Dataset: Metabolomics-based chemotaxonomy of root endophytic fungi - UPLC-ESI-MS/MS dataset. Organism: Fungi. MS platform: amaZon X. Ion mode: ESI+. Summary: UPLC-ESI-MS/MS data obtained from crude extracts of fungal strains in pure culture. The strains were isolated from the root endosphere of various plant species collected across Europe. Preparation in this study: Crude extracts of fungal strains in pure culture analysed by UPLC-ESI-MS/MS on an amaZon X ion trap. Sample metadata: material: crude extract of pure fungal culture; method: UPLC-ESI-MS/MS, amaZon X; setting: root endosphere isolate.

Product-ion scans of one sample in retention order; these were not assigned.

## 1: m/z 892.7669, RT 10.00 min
730.319,100 | 728.287,83 | 874.343,63 | 856.370,60 | 872.360,45 | 854.377,45 | 729.299,40 | 838.412,35
756.267,29 | 774.314,26 | 855.372,24 | 328.165,21 | 738.332,20 | 873.481,19 | 873.059,17 | 754.214,15
872.580,14 | 432.221,11 | 871.470,11 | 836.339,10 | 772.323,10 | 395.244,9 | 820.241,9 | 712.382,9
871.796,8 | 612.211,8 | 575.207,8 | 755.238,7

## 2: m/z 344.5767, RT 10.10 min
300.334,100 | 120.119,76 | 102.062,36 | 301.312,14 | 240.291,10 | 282.302,10 | 327.218,9 | 163.031,9
334.710,6 | 121.147,5 | 325.140,5 | 282.746,4

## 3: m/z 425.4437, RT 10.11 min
389.282,100 | 390.261,35 | 319.143,26 | 407.268,23 | 267.154,18 | 211.056,18 | 225.091,9 | 320.107,9
265.129,9 | 408.312,8 | 285.155,7 | 305.148,7 | 155.106,7 | 371.266,7 | 249.209,7 | 291.109,6
183.124,6 | 207.088,6 | 177.096,6 | 268.151,5 | 277.139,5 | 244.157,5 | 263.112,5 | 286.283,5
337.136,5 | 223.083,5 | 347.189,4 | 245.069,4

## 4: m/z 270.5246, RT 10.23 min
251.019,100 | 233.140,43 | 227.022,33 | 137.022,27 | 128.083,17 | 253.208,15 | 241.052,7

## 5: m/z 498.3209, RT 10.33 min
480.346,100 | 481.335,31 | 296.092,10 | 236.132,8 | 482.325,8 | 478.400,7 | 297.113,7

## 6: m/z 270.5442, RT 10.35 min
251.085,100 | 233.070,34 | 252.107,34 | 173.055,31 | 253.099,28 | 110.929,22 | 199.075,21 | 145.044,21
226.232,18 | 254.137,15 | 212.988,15 | 211.200,15 | 224.967,15 | 191.178,14 | 171.081,14 | 149.134,9
201.209,9 | 202.209,9 | 209.079,8 | 163.096,8 | 255.184,8 | 207.043,7

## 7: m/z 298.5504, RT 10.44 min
180.035,100 | 280.058,74 | 279.746,18 | 279.102,15 | 113.084,10 | 278.122,9 | 281.120,8 | 182.022,5
272.148,4 | 148.053,4 | 163.959,4

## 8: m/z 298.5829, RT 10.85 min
280.111,100 | 180.049,30 | 261.248,17 | 279.219,16 | 279.062,15 | 243.116,15 | 153.053,14 | 280.697,13
279.693,11 | 198.960,10 | 183.091,10 | 181.028,9 | 262.209,8 | 252.118,7 | 263.084,7 | 167.115,5
270.182,5 | 185.147,5 | 151.084,4

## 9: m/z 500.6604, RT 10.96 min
482.370,100 | 483.339,29 | 485.294,11 | 236.087,6

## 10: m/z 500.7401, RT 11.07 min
482.378,100 | 483.328,32 | 419.220,16 | 485.297,7 | 236.059,7 | 421.253,6 | 484.379,5 | 420.242,4

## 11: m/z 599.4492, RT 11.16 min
336.066,100 | 472.120,77 | 581.309,53 | 555.243,34 | 473.145,26 | 582.346,25 | 337.060,24 | 409.216,22
580.221,19 | 436.045,19 | 511.265,17 | 583.293,17 | 424.084,17 | 426.405,16 | 438.088,16 | 537.177,15
423.133,14 | 454.283,13 | 418.420,13 | 422.167,12 | 552.963,12 | 566.162,12 | 415.224,12 | 472.932,12
564.302,11 | 340.241,11 | 554.460,11 | 556.333,11

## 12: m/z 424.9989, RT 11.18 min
285.128,100 | 407.254,72 | 189.068,26 | 283.089,25 | 337.187,22 | 408.297,17 | 269.142,17 | 423.179,16
267.111,14 | 229.140,11 | 389.218,11 | 286.174,10 | 133.148,9 | 265.135,8 | 173.062,8 | 281.073,8
405.135,8 | 257.269,7 | 201.070,7 | 239.119,7 | 268.157,7 | 323.093,7 | 305.138,6 | 123.111,6
255.082,6 | 309.286,6 | 319.260,6 | 171.123,6

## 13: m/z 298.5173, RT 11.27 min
280.044,100 | 180.034,66 | 279.237,20 | 281.095,9 | 280.841,4

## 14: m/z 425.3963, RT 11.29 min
407.249,100 | 408.209,39 | 283.159,37 | 406.232,34 | 301.112,32 | 285.117,29 | 255.074,19 | 389.271,18
323.115,16 | 299.165,15 | 189.019,13 | 379.239,12 | 362.145,11 | 217.237,11 | 348.078,10 | 281.136,10
137.112,10 | 227.065,10 | 327.151,9 | 249.094,9 | 269.155,9 | 380.246,9 | 286.162,8 | 203.138,8
265.160,8 | 325.282,8 | 315.090,8 | 297.147,8

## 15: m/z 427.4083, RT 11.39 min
409.270,100 | 410.277,48 | 303.103,45 | 366.203,38 | 285.163,35 | 391.314,23 | 203.148,18 | 267.160,17
145.113,16 | 365.255,15 | 147.095,15 | 286.174,15 | 307.156,14 | 381.242,14 | 339.179,13 | 149.061,13
171.133,12 | 297.137,12 | 189.145,11 | 239.196,10 | 175.100,10 | 169.069,9 | 265.211,9 | 229.082,9
223.110,9 | 321.177,9 | 293.214,8 | 281.153,8

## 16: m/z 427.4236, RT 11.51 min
409.250,100 | 407.271,51 | 408.247,38 | 311.301,38 | 285.151,32 | 283.152,31 | 410.283,30 | 365.137,30
303.215,27 | 366.223,22 | 265.213,17 | 309.273,16 | 245.078,16 | 147.105,15 | 391.299,13 | 381.188,13
301.134,13 | 211.158,12 | 239.132,11 | 267.142,11 | 325.223,11 | 339.224,11 | 185.112,11 | 243.122,11
173.089,10 | 327.226,10 | 297.135,10 | 281.159,9

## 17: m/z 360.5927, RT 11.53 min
268.262,100 | 269.314,22 | 341.291,11 | 259.084,5

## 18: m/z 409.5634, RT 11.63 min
267.170,100 | 309.166,59 | 321.167,45 | 213.115,37 | 391.293,29 | 268.145,22 | 295.191,16 | 195.094,14
251.165,13 | 322.163,12 | 265.152,10 | 307.185,10 | 310.187,9 | 185.147,9 | 263.114,8 | 291.181,8
227.117,8 | 266.169,7 | 392.334,7 | 293.193,7 | 296.162,7 | 281.211,7 | 249.150,6 | 223.148,6
214.153,6 | 171.024,6 | 211.114,6 | 308.194,5

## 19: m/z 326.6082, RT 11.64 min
186.196,100 | 298.372,33 | 271.156,23 | 184.195,22 | 164.104,19 | 179.990,17 | 306.210,16 | 307.022,11
310.209,11 | 214.928,9 | 207.053,9 | 296.053,9 | 177.085,9 | 296.311,8 | 120.989,8 | 194.990,8
187.178,7 | 283.208,5

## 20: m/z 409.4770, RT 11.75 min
267.162,100 | 334.100,50 | 321.181,43 | 268.148,42 | 335.101,40 | 213.088,39 | 391.249,36 | 309.181,33
295.197,24 | 378.108,21 | 251.136,17 | 265.117,15 | 310.212,15 | 307.151,15 | 392.297,14 | 227.050,11
171.104,10 | 263.229,10 | 195.065,10 | 249.188,9 | 185.131,9 | 322.250,9 | 269.163,9 | 337.220,9
210.059,9 | 211.083,9 | 303.119,8 | 336.144,7

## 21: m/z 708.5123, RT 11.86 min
688.369,100 | 659.359,88 | 660.386,51 | 689.418,42 | 670.391,41 | 588.254,30 | 688.506,21 | 657.443,19
570.317,19 | 587.389,18 | 671.400,18 | 391.272,16 | 431.273,16 | 690.373,15 | 672.379,15 | 393.307,14
642.230,13 | 641.387,13 | 689.025,12 | 332.083,12 | 411.212,12 | 658.398,11 | 591.296,11 | 558.255,11
623.400,10 | 639.440,10 | 648.221,9 | 400.295,9

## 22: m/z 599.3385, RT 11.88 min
581.331,100 | 555.229,92 | 580.309,86 | 582.295,72 | 415.241,67 | 539.236,55 | 569.170,47 | 511.187,45
513.234,42 | 311.338,35 | 583.342,34 | 554.250,33 | 467.249,32 | 493.228,31 | 538.989,30 | 512.209,28
425.175,27 | 553.388,26 | 461.340,26 | 313.313,25 | 332.233,24 | 215.092,24 | 486.984,24 | 273.062,24
556.336,24 | 538.221,24 | 562.369,23 | 429.022,22

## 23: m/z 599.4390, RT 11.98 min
581.247,100 | 555.245,55 | 255.205,37 | 582.181,35 | 556.255,33 | 579.354,32 | 512.176,31 | 537.102,27
582.416,23 | 580.483,21 | 511.217,19 | 581.436,18 | 501.386,18 | 523.959,17 | 564.284,16 | 580.145,16
568.328,15 | 570.401,15 | 474.336,15 | 427.221,15 | 562.333,15 | 589.178,14 | 455.441,14 | 543.322,14
481.063,14 | 569.116,13 | 243.960,13 | 477.244,13

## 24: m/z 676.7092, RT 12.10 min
563.269,100 | 336.142,99 | 549.254,50 | 350.194,47 | 463.254,33 | 564.225,27 | 337.164,17 | 449.171,13
232.082,12 | 218.110,12 | 550.263,11 | 351.137,9 | 354.121,8 | 236.125,6 | 565.240,6 | 450.303,5

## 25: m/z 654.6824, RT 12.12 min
210.141,100 | 196.141,95 | 214.114,54 | 228.101,38 | 541.237,33 | 527.295,28 | 441.261,27 | 626.363,24
542.250,18 | 427.222,17 | 211.102,15 | 528.283,10 | 197.080,9 | 314.143,8 | 428.198,7 | 215.087,6
200.176,6 | 627.410,6 | 312.161,5 | 636.278,5 | 186.162,4

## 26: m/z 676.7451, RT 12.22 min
563.234,100 | 336.140,95 | 549.270,55 | 350.119,42 | 481.214,31 | 564.299,28 | 463.212,26 | 657.389,19
658.399,18 | 232.093,18 | 449.229,15 | 351.115,15 | 337.145,12 | 630.309,9 | 659.380,9 | 464.184,8
641.076,8 | 660.392,7 | 656.455,7 | 218.090,6 | 633.336,5 | 461.168,5 | 417.230,5 | 550.122,5
632.324,5 | 621.544,4 | 600.223,4 | 537.399,4

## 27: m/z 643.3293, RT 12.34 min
597.195,100 | 329.103,52 | 311.113,47 | 598.243,42 | 461.153,41 | 579.223,40 | 625.298,38 | 600.248,35
599.255,35 | 346.252,29 | 623.312,28 | 641.236,26 | 580.193,21 | 626.352,20 | 511.190,19 | 555.243,18
463.171,18 | 532.263,17 | 443.187,17 | 596.591,15 | 624.026,15 | 493.259,15 | 619.729,15 | 614.302,14
462.073,14 | 458.399,13 | 618.765,13 | 627.229,13

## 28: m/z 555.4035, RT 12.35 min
511.236,100 | 539.207,92 | 538.305,78 | 255.106,61 | 371.145,50 | 267.095,49 | 536.223,46 | 535.301,36
509.324,35 | 441.244,35 | 538.503,33 | 423.218,32 | 539.398,31 | 468.266,30 | 490.200,30 | 409.080,29
531.863,27 | 269.091,27 | 537.271,27 | 268.174,26 | 507.308,26 | 531.356,26 | 412.344,26 | 510.238,25
449.146,24 | 536.478,23 | 508.315,23 | 519.492,22

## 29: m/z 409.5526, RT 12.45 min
269.131,100 | 211.104,57 | 391.284,29 | 270.153,14 | 267.133,10 | 212.108,9 | 213.107,9 | 199.104,7
279.153,7 | 225.094,5 | 285.169,5 | 321.170,5 | 245.117,5 | 251.135,5 | 392.295,5 | 227.098,4
281.169,4 | 194.971,4 | 215.095,4 | 173.130,4 | 183.115,4 | 268.189,4

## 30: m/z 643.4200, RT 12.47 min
597.225,100 | 461.202,77 | 599.186,27 | 462.230,27 | 598.288,20 | 624.448,14 | 443.203,12 | 315.279,9
625.246,9 | 543.149,8 | 600.327,8 | 279.157,7 | 410.098,7 | 409.359,7 | 580.237,6 | 615.168,6
596.078,6 | 563.519,6 | 311.115,5 | 501.053,5 | 579.289,5 | 239.022,5 | 409.129,5 | 405.323,5
365.011,5 | 581.209,5 | 611.647,4 | 362.022,4

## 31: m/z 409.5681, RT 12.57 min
269.137,100 | 211.149,73 | 270.148,23 | 391.276,22 | 267.159,13 | 392.241,10 | 251.128,10 | 212.212,9
285.102,9 | 225.103,9 | 321.188,8 | 199.135,8 | 243.129,7 | 175.086,7 | 213.074,7 | 245.109,6
227.098,5 | 209.055,5 | 333.290,5 | 265.113,5 | 283.200,5 | 241.126,5 | 271.246,5 | 390.235,5
169.064,4 | 284.134,4 | 364.249,4 | 173.109,4

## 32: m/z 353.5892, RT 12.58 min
172.140,100 | 334.155,95 | 337.100,60 | 225.149,50 | 171.143,47 | 301.147,42 | 151.053,32 | 319.151,27
316.368,25 | 221.147,23 | 193.928,22 | 336.334,21 | 335.161,19 | 320.978,16 | 242.147,13 | 309.241,9
117.928,9 | 316.147,8 | 319.306,8 | 205.178,7 | 163.052,6 | 165.141,5 | 311.271,5

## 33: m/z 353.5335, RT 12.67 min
334.117,100 | 337.078,47 | 257.053,24 | 335.200,21 | 285.273,20 | 333.837,20 | 318.053,20 | 335.405,18
336.271,18 | 334.404,15 | 295.115,15 | 191.116,15 | 322.238,14 | 317.332,13 | 322.679,13 | 172.067,13
266.303,12 | 170.956,12 | 291.335,11 | 332.146,11

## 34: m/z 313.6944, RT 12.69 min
109.074,100 | 239.101,97 | 257.135,79 | 196.084,41 | 294.283,41 | 286.258,40 | 296.065,37 | 295.329,35
281.210,32 | 296.305,32 | 168.990,32 | 125.053,31 | 297.148,31 | 257.286,30 | 123.105,28 | 268.709,25
161.147,23 | 294.834,23 | 213.022,23 | 217.116,22 | 228.116,21 | 214.964,21 | 107.085,20 | 277.990,19

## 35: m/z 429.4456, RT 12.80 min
411.297,100 | 393.284,47 | 383.287,41 | 412.297,26 | 394.267,17 | 365.331,12 | 384.312,12 | 287.179,11
285.196,9 | 315.206,7 | 257.156,7 | 283.243,6 | 323.157,5 | 375.351,5 | 269.108,5 | 241.197,4
267.165,4

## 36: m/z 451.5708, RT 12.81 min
435.356,100 | 325.151,79 | 315.193,43 | 323.246,41 | 433.322,37 | 151.046,34 | 434.176,25 | 325.264,23
326.058,21 | 149.058,20 | 404.929,18 | 257.028,18 | 341.053,18 | 409.678,17 | 440.185,17 | 407.426,17
416.307,16 | 431.225,15 | 222.145,15 | 209.983,14 | 404.090,14 | 322.241,14 | 428.741,14 | 338.085,13
411.256,13 | 316.210,13 | 393.293,13 | 387.178,13

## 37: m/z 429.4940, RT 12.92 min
411.283,100 | 393.260,39 | 412.259,24 | 383.295,22 | 394.260,11 | 311.330,9 | 365.306,8 | 309.216,8
315.143,7 | 384.313,6 | 147.137,6 | 287.235,6 | 375.217,5 | 285.093,5 | 257.185,5 | 283.218,4

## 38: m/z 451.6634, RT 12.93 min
312.375,100 | 313.386,20 | 369.332,11 | 435.320,9 | 433.311,8 | 370.345,8 | 172.162,7 | 432.430,6
434.289,4

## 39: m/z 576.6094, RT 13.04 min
558.290,100 | 559.271,28 | 529.331,27 | 540.318,18 | 526.305,12 | 527.379,11 | 528.250,7 | 530.309,7
541.334,6 | 511.250,5

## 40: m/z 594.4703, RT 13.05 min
558.306,100 | 576.304,90 | 296.119,48 | 577.236,39 | 559.288,27 | 529.278,19 | 511.290,11 | 530.364,11
527.307,9 | 526.356,8 | 476.232,8 | 540.317,8 | 297.167,7 | 298.179,6 | 528.384,6 | 493.352,6
278.130,5 | 547.099,4 | 263.189,4

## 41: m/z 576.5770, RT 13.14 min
558.283,100 | 529.319,28 | 559.355,19 | 383.232,16 | 540.337,16 | 557.306,15 | 526.318,13 | 560.316,8
530.351,6 | 297.171,6 | 527.290,6 | 508.360,6 | 280.193,5 | 398.263,5 | 266.097,5 | 319.162,5
511.375,5 | 455.337,5 | 541.173,4 | 528.262,4 | 400.245,4 | 279.118,4 | 539.545,4 | 432.159,4

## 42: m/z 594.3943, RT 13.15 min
577.237,100 | 558.334,57 | 576.295,43 | 296.108,34 | 511.248,28 | 578.227,26 | 559.222,21 | 575.406,19
328.163,15 | 523.391,15 | 509.294,12 | 413.347,12 | 297.123,9 | 557.229,9 | 314.173,9 | 463.342,9
464.218,8 | 540.286,8 | 476.285,7 | 529.359,7 | 298.151,7 | 520.350,6 | 527.395,5 | 533.302,5
482.239,5 | 533.605,5 | 266.097,5 | 295.226,5

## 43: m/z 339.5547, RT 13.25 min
321.267,100 | 303.242,41 | 269.226,29 | 190.992,28 | 205.173,25 | 241.217,24 | 304.215,23 | 193.242,21
199.100,20 | 149.160,19 | 213.059,17 | 322.381,17 | 125.022,16 | 177.116,15 | 301.022,12 | 255.320,11
163.086,11 | 185.098,11 | 268.836,10 | 171.039,10 | 142.147,10 | 107.146,9 | 252.114,8 | 181.062,8
238.116,8 | 165.145,7 | 227.091,7 | 214.146,7

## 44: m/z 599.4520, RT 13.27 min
581.420,100 | 555.209,33 | 568.280,28 | 580.299,27 | 582.283,23 | 371.202,15 | 579.634,14 | 579.298,12
403.176,12 | 553.417,12 | 570.223,11 | 488.221,11 | 312.742,9 | 535.310,9 | 290.108,9 | 298.679,9
449.247,9 | 413.183,8 | 351.147,8 | 263.332,8 | 447.254,8 | 537.239,8 | 584.210,8 | 511.308,8
459.273,7 | 563.222,7 | 582.892,7 | 525.273,7

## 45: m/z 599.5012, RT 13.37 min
580.281,100 | 582.359,96 | 270.300,65 | 555.216,60 | 342.288,53 | 324.132,52 | 556.241,49 | 579.774,46
579.385,42 | 583.532,42 | 319.180,42 | 581.405,42 | 429.328,40 | 318.164,38 | 290.087,38 | 508.473,36
320.063,34 | 473.317,33 | 581.539,32 | 480.178,32 | 564.369,31 | 579.211,31 | 580.572,30 | 449.227,29
568.294,29 | 502.394,28 | 526.403,28 | 581.134,28

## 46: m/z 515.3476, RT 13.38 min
467.154,100 | 271.086,33 | 468.230,20 | 467.829,15 | 395.334,12 | 467.409,12 | 449.235,11 | 478.370,8
511.166,7 | 435.357,7 | 272.072,6 | 284.248,5 | 257.279,5 | 396.273,5 | 256.318,5 | 253.071,4

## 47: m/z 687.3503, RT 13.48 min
643.275,100 | 669.375,85 | 650.229,85 | 523.334,84 | 670.412,78 | 600.238,60 | 667.152,51 | 419.232,46
671.406,45 | 652.283,45 | 668.436,42 | 625.328,35 | 638.398,34 | 568.332,34 | 653.351,33 | 599.239,31
576.446,29 | 551.170,29 | 298.357,29 | 651.377,27 | 537.202,27 | 297.354,27 | 538.245,26 | 622.280,24
353.120,24 | 685.449,24 | 651.185,23 | 616.351,23

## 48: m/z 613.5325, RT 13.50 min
331.170,100 | 535.261,79 | 595.511,58 | 313.190,52 | 287.117,41 | 594.367,41 | 597.264,35 | 314.139,35
596.378,33 | 595.164,32 | 298.208,32 | 603.792,27 | 415.289,26 | 326.145,23 | 611.296,23 | 577.186,22
555.362,21 | 583.303,20 | 334.097,19 | 363.229,19 | 242.962,19 | 566.216,18 | 512.054,18 | 533.236,18
597.422,18 | 332.161,18 | 468.308,17 | 341.265,17

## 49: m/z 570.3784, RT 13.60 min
296.138,100 | 452.251,40 | 298.116,26 | 523.315,24 | 297.098,20 | 522.955,13 | 505.299,12 | 506.194,11
453.245,8 | 299.147,8 | 534.252,7 | 524.265,6 | 551.289,6 | 552.214,4 | 522.169,4 | 195.998,4
533.325,4 | 267.074,4

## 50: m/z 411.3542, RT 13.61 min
393.317,100 | 287.187,68 | 267.166,59 | 391.250,57 | 269.156,50 | 315.185,43 | 285.143,43 | 341.206,42
375.277,30 | 213.122,26 | 392.208,26 | 309.165,23 | 394.323,21 | 173.085,21 | 237.125,19 | 211.103,19
327.188,18 | 283.156,18 | 243.078,18 | 365.218,18 | 329.242,18 | 179.100,18 | 201.090,18 | 311.225,17
323.193,16 | 171.064,15 | 335.255,15 | 217.027,15

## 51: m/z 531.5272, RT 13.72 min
195.048,100 | 251.094,50 | 359.181,18 | 337.290,10 | 252.201,8 | 195.968,5 | 339.240,5 | 229.127,5
419.428,5 | 303.224,4
